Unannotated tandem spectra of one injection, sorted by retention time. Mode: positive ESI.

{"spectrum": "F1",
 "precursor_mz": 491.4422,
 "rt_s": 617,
 "mz_values": [471.7973, 491.4472],
 "intensity_values": [47, 100]}

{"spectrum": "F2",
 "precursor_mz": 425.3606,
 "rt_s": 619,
 "mz_values": [149.1322, 157.1014, 159.1149, 256.2968, 395.2220, 425.3610],
 "intensity_values": [2, 2, 2, 3, 3, 100]}

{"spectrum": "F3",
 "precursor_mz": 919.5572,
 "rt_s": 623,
 "mz_values": [476.2500, 477.2649, 503.2443, 518.2306, 535.2355, 536.2360, 559.2344, 563.2617, 578.2871, 591.2598, 592.2621, 622.2767, 677.2938, 919.5575],
 "intensity_values": [10, 14, 13, 13, 10, 16, 14, 11, 15, 41, 24, 12, 21, 100]}

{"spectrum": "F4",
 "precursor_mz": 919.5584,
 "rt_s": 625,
 "mz_values": [477.2620, 503.2437, 504.2494, 506.2636, 531.2440, 532.2395, 559.2303, 578.2869, 591.2597, 592.2614, 659.2901, 677.2955, 678.3008, 919.5568],
 "intensity_values": [13, 13, 8, 8, 15, 8, 11, 10, 42, 18, 12, 14, 7, 100]}

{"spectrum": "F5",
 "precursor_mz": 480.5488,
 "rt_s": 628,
 "mz_values": [256.2964, 284.2934, 480.5490],
 "intensity_values": [7, 6, 100]}

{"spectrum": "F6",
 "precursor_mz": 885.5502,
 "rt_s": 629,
 "mz_values": [593.2887, 608.2682, 825.5336, 826.5336, 827.5311, 882.5720, 882.6479, 885.5477],
 "intensity_values": [5, 4, 5, 4, 4, 8, 7, 100]}

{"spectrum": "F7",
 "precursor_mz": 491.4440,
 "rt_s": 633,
 "mz_values": [242.2804, 270.3129, 343.8233, 453.7888, 491.4425],
 "intensity_values": [10, 23, 20, 14, 100]}

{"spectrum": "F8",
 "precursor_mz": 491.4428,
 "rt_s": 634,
 "mz_values": [242.2824, 270.3112, 489.4238, 489.8103, 491.4412],
 "intensity_values": [10, 4, 7, 5, 100]}

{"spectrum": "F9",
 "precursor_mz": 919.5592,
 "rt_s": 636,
 "mz_values": [476.2566, 503.2445, 531.2398, 532.2418, 559.2332, 560.2341, 591.2614, 592.2642, 593.2654, 659.2863, 660.2897, 677.2969, 678.2997, 919.5591],
 "intensity_values": [7, 10, 22, 8, 16, 8, 100, 35, 10, 14, 7, 28, 12, 93]}

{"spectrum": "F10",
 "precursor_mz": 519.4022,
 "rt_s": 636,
 "mz_values": [270.3129, 477.3049, 517.3647, 519.4002],
 "intensity_values": [59, 27, 22, 100]}

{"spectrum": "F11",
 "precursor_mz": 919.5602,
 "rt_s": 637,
 "mz_values": [476.2550, 477.2619, 503.2449, 531.2398, 532.2410, 559.2352, 591.2615, 592.2642, 593.2674, 659.2866, 660.2922, 677.2969, 678.3027, 919.5602],
 "intensity_values": [10, 7, 8, 22, 9, 13, 100, 37, 7, 16, 6, 26, 11, 82]}

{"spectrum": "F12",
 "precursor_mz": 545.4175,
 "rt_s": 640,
 "mz_values": [291.1963, 502.4949, 543.4165, 545.4161],
 "intensity_values": [9, 6, 5, 100]}

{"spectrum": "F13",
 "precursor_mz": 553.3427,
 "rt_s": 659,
 "mz_values": [254.2873, 337.1010, 441.2165, 442.2293, 497.2805, 498.2804, 550.6297, 553.3387],
 "intensity_values": [7, 6, 11, 7, 100, 28, 9, 6]}

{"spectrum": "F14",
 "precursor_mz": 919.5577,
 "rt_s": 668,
 "mz_values": [476.2585, 503.2428, 504.2448, 518.2292, 531.2392, 532.2424, 559.2283, 563.2634, 578.2889, 591.2617, 592.2645, 659.2878, 677.2972, 919.5590],
 "intensity_values": [13, 12, 14, 11, 17, 12, 23, 17, 14, 90, 32, 18, 26, 100]}

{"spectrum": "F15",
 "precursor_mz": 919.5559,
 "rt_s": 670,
 "mz_values": [476.2609, 477.2659, 506.2683, 518.2289, 531.2379, 559.2314, 563.2652, 578.2881, 591.2586, 592.2634, 593.2654, 659.2839, 677.2954, 919.5556],
 "intensity_values": [11, 11, 12, 10, 11, 12, 11, 14, 54, 25, 10, 13, 11, 100]}

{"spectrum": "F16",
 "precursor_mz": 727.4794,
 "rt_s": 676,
 "mz_values": [685.4374, 686.4407, 687.4438],
 "intensity_values": [100, 42, 11]}

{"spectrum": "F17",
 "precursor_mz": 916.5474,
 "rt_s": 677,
 "mz_values": [172.0962, 254.1006, 255.1067, 477.2596, 503.2477, 531.2369, 535.2565, 563.2641, 578.2863, 591.2627, 592.2725, 677.3013, 685.4348, 686.4404],
 "intensity_values": [66, 100, 23, 17, 19, 21, 15, 14, 14, 71, 26, 16, 37, 14]}

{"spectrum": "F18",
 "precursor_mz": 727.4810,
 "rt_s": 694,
 "mz_values": [685.4362, 686.4381, 687.4407, 725.3271, 727.4780],
 "intensity_values": [100, 44, 17, 4, 21]}

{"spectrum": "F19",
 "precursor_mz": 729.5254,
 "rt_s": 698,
 "mz_values": [281.2463, 685.4339, 686.4388, 686.5586, 687.4412, 725.5454, 726.5903, 727.4809, 729.5312],
 "intensity_values": [6, 100, 75, 12, 24, 5, 6, 26, 47]}

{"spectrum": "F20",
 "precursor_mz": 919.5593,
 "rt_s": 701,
 "mz_values": [254.1024, 477.2628, 503.2479, 531.2411, 559.2374, 591.2605, 592.2673, 593.2679, 622.2760, 659.2840, 677.2947, 678.3086, 917.5607, 919.5626],
 "intensity_values": [16, 14, 22, 22, 13, 99, 35, 14, 11, 27, 36, 19, 10, 100]}

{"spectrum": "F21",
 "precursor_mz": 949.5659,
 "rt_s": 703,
 "mz_values": [448.2610, 480.2478, 503.2414, 504.2493, 505.2514, 534.2606, 535.2627, 593.2728, 594.2737, 622.2710, 681.2862, 682.2950, 873.5497, 949.5668],
 "intensity_values": [14, 12, 34, 31, 14, 75, 33, 36, 18, 14, 30, 14, 14, 100]}

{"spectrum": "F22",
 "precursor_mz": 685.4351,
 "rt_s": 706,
 "mz_values": [685.4349, 685.7095],
 "intensity_values": [100, 4]}

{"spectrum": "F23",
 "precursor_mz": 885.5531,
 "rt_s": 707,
 "mz_values": [506.2283, 515.2454, 547.2673, 575.2598, 576.2723, 593.2826, 594.2871, 609.2615, 825.5319, 826.5323, 827.5374, 883.5292, 883.5995, 885.5538],
 "intensity_values": [3, 7, 4, 8, 6, 6, 4, 4, 9, 9, 8, 3, 4, 100]}

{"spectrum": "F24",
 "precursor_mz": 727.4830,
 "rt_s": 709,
 "mz_values": [494.5634, 685.4341, 686.4379, 687.4418, 725.5473, 727.4910],
 "intensity_values": [7, 100, 41, 13, 5, 41]}

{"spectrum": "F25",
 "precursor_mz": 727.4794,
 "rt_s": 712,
 "mz_values": [281.2412, 685.4365, 686.4380, 687.4396, 704.4624, 724.5639, 727.4816],
 "intensity_values": [5, 100, 38, 11, 4, 5, 12]}

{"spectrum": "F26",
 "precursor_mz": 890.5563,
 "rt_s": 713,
 "mz_values": [459.2228, 533.2182, 549.2475, 575.2678, 593.2398, 610.2649, 611.2479, 612.2615, 826.5375, 827.5375, 886.5576, 887.5637, 888.5654, 890.5552],
 "intensity_values": [8, 10, 8, 16, 11, 12, 9, 8, 9, 9, 61, 100, 64, 27]}

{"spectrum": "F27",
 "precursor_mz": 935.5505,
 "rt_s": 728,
 "mz_values": [465.2209, 503.2401, 504.2464, 506.2621, 534.2572, 535.2539, 551.2700, 579.2553, 580.2579, 638.2711, 931.5592, 932.5555, 933.5672, 935.5471],
 "intensity_values": [11, 26, 14, 9, 21, 18, 8, 32, 12, 8, 11, 10, 15, 100]}

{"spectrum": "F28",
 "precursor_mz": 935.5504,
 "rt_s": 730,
 "mz_values": [465.2305, 503.2437, 504.2481, 505.2546, 534.2597, 535.2665, 551.2321, 551.2626, 552.2349, 579.2581, 580.2623, 638.2712, 933.5701, 935.5504],
 "intensity_values": [12, 49, 27, 12, 41, 17, 14, 19, 11, 45, 13, 11, 13, 100]}

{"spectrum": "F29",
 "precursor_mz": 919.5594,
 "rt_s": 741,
 "mz_values": [477.2611, 503.2424, 507.2821, 549.2479, 563.2683, 564.2723, 578.2930, 591.2663, 592.2574, 622.2784, 623.2819, 641.2952, 651.2788, 919.5606],
 "intensity_values": [25, 20, 18, 23, 22, 25, 21, 28, 20, 17, 20, 18, 17, 100]}

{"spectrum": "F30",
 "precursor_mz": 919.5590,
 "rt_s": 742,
 "mz_values": [477.2627, 491.2438, 506.2658, 507.2721, 518.2308, 535.2695, 536.2369, 563.2659, 564.2721, 578.2904, 591.2617, 604.2679, 622.2757, 919.5574],
 "intensity_values": [12, 14, 18, 12, 11, 16, 11, 24, 10, 31, 17, 16, 14, 100]}

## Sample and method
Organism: Cyanobacteria
Mass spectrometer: maXis
Study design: A library of fractions from cyanobacterial collections was profiled by LC-MS/MS for natural product discovery on plates 32, 33 and 34. Runs are fractions of different collections plus solvent blanks; no experimental groups are compared.
Data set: Cyanobacteria Plate 32 33 34
